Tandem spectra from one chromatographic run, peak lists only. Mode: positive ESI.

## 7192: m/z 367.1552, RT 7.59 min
86.0988,41
104.1108,160
125.0017,19
184.0793,1000

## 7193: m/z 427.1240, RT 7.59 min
72.0831,11
86.0975,105
104.1093,191
125.0032,18
184.0793,1000
184.9689,11
244.0499,412
350.0320,63
368.0481,80
409.1066,27
427.1177,13

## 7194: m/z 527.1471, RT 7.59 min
146.9858,79
206.0623,1000
244.0499,35
350.0320,16

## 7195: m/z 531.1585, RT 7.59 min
86.1001,20
146.9892,16
184.0793,1000
206.0623,147

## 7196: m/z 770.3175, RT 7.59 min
69.9549,27
86.0988,27
86.9603,27
98.9244,27
136.0654,27
166.1643,27
180.0912,27
184.0812,1000
363.1655,80
367.1589,53
449.1075,133
734.1432,53
752.1223,53
770.3110,133

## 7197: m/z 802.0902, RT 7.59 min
46.0367,200
61.9378,200
128.1544,200
133.9117,200
164.1451,200
169.0079,200
184.0812,1000
204.2346,200
219.8506,200
233.9907,200
367.1616,400
546.0778,600
626.0552,995
802.0861,800

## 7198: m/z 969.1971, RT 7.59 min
104.1093,148
169.1669,74
184.0735,148
367.1562,822
389.1483,148
599.0585,148
645.1592,148
686.5538,148
750.5775,148
793.1399,148
809.1465,148
810.0422,148
851.9205,148
969.1935,1000

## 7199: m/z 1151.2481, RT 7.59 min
124.0779,18
184.0812,18
367.1508,36
524.9235,9
540.1595,9
673.1133,18
728.2604,18
807.3605,18
830.0881,27
969.1847,36
969.2897,18
978.5043,18
1149.4792,18
1151.2382,1000

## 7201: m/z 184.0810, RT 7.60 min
45.0362,150
56.0523,27
58.0682,13
60.0838,153
71.0760,365
80.9768,36
86.1001,1000
98.9887,763
104.1122,78
125.0064,955
166.0701,45
184.0831,35

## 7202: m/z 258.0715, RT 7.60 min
45.0343,24
56.0513,26
60.0827,78
71.0760,330
80.9768,24
86.1001,904
98.9887,465
104.1108,86
125.0048,1000
166.0683,34
184.0793,39

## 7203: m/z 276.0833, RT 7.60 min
56.0534,181
69.0376,181
70.0513,181
71.0523,181
84.0482,1000
85.0341,362
102.0547,905
104.1093,362
111.0098,362
129.0181,362
136.9405,362
138.0199,362
182.9826,362
194.0515,362

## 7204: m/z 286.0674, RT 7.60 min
49.9806,54
60.0805,54
84.0482,109
86.0988,636
104.1108,163
152.0430,109
166.9587,109
176.0405,109
184.0774,272
184.9765,163
194.0515,218
209.0061,1000
227.0180,218
268.0886,109

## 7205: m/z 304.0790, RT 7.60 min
56.0513,72
60.0816,64
84.0456,101
85.0328,37
86.0988,394
98.9859,37
125.0032,205
146.9858,291
166.0610,81
184.0793,1000
194.0535,182
206.0583,110
209.0122,46
212.0648,166

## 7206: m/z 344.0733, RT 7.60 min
86.1001,57
98.9915,141
104.1108,57
124.0388,85
146.9841,113
152.0378,465
169.0207,57
170.0454,625
180.0365,57
184.0793,166
197.0130,113
206.0603,85
215.0221,1000
344.0758,292

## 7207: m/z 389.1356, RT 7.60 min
71.0737,49
86.1001,122
98.9873,49
104.1108,430
122.0807,160
129.0596,73
130.0626,49
136.0654,49
146.9875,546
152.0569,262
206.0583,1000
215.0242,73
225.1289,73
268.0518,49

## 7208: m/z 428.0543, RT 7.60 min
97.0325,30
136.0654,1000
244.0521,28
245.0477,35
330.0814,19
348.0837,110
369.0544,11

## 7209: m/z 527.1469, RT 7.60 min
86.1001,16
136.0670,28
146.9875,90
206.0623,1000
348.0811,11

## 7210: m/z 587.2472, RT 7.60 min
86.1027,20
104.1136,20
110.0657,20
146.9892,100
168.8617,20
180.0950,1000
184.0945,20
206.0623,891
241.8769,20
244.1597,20
317.0529,20
380.0314,40
489.1010,60
551.0942,122

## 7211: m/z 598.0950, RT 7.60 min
41.0396,18
97.0311,1000
113.0387,18
177.0003,27
180.0950,27
184.0850,18
209.0670,18
227.0773,45
274.9826,156
289.0357,18
292.9939,123
307.0434,123
405.0263,604
587.3387,18

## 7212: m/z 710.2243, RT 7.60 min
78.9011,13
86.0662,13
97.0311,67
104.1065,67
131.1387,13
178.9182,13
179.0498,13
206.0603,73
206.2460,13
293.0059,27
307.0459,27
367.1508,27
389.1345,1000
405.0235,81

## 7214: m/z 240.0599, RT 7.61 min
43.9079,500
56.0523,500
57.0553,500
73.0312,500
118.9274,1000
149.0324,500
162.9607,428
163.8913,428
165.8564,428
166.9296,428
168.8471,500
170.9335,428
171.8185,428
176.0442,500

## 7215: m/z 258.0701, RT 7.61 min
40.9506,30
44.0504,30
45.0343,61
56.0534,30
57.0691,30
60.0827,91
67.0195,61
70.0666,30
86.0962,224
98.9887,91
104.1093,1000
125.0032,319
166.0665,122
184.0831,122

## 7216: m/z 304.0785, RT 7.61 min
60.0816,42
71.0748,23
84.0469,44
85.0328,23
86.0988,255
98.9887,23
104.1065,31
125.0016,203
146.9858,217
166.0574,39
184.0793,1000
194.0496,110
206.0603,180
212.0648,70

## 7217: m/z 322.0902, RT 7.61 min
56.0502,84
84.0456,574
85.0302,141
102.0575,238
130.0530,235
138.0231,84
156.0337,198
166.0556,158
176.0424,95
184.0659,85
194.0515,902
212.0628,1000
222.0482,143
240.0574,117

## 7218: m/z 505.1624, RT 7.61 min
84.0469,211
85.0315,25
102.0575,66
130.0562,125
138.0215,31
156.0337,57
166.0538,58
176.0368,31
184.0793,1000
194.0515,305
212.0607,278
222.0461,51
240.0596,37
428.0244,50

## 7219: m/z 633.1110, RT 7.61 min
60.0435,20
86.0975,40
98.9803,20
104.1079,20
125.0001,20
137.9588,20
147.8424,20
184.0793,1000
195.0611,20
206.0563,20
230.2501,20
270.7644,20
572.1455,81
633.1078,40

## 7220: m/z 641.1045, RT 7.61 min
104.1093,237
160.0122,33
177.0002,33
177.9401,33
184.0774,280
367.1508,67
369.0895,167
396.0541,67
437.1087,67
464.9674,67
525.0974,67
541.4537,67
543.1162,1000
572.2296,67

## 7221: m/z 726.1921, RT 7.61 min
104.1151,342
167.2130,85
180.9333,85
184.0793,256
202.9452,85
204.0659,85
222.0377,256
270.0342,85
305.1010,256
367.1535,256
405.1140,1000
444.2719,171
543.1227,171
726.1873,817

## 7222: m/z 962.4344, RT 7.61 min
184.0793,40
204.0659,40
211.9400,20
366.1659,40
367.1589,60
435.2244,60
464.2919,40
528.2258,40
546.4226,40
671.2550,40
800.3795,80
821.3611,40
864.2213,40
962.4324,1000

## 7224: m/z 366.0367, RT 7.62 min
70.0666,111
71.0772,111
84.0816,111
86.0988,499
104.1093,166
132.9976,111
152.0638,222
153.0671,111
184.0793,166
192.0345,111
262.9293,222
288.9449,348
306.9622,1000
366.0422,222

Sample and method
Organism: Homo sapiens
Acquired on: ABI Sciex 6600 TripleTOF
Preparation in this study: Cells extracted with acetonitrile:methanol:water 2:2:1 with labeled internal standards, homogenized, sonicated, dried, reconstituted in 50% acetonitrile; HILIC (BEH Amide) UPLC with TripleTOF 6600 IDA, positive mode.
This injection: strain: MCF-7; genotype: wild type; material: breast cancer cells; chromatography: Reversed phase; ACQUITY UPLC BEH Amide (100 x 2.1mm,1.7um)
Study: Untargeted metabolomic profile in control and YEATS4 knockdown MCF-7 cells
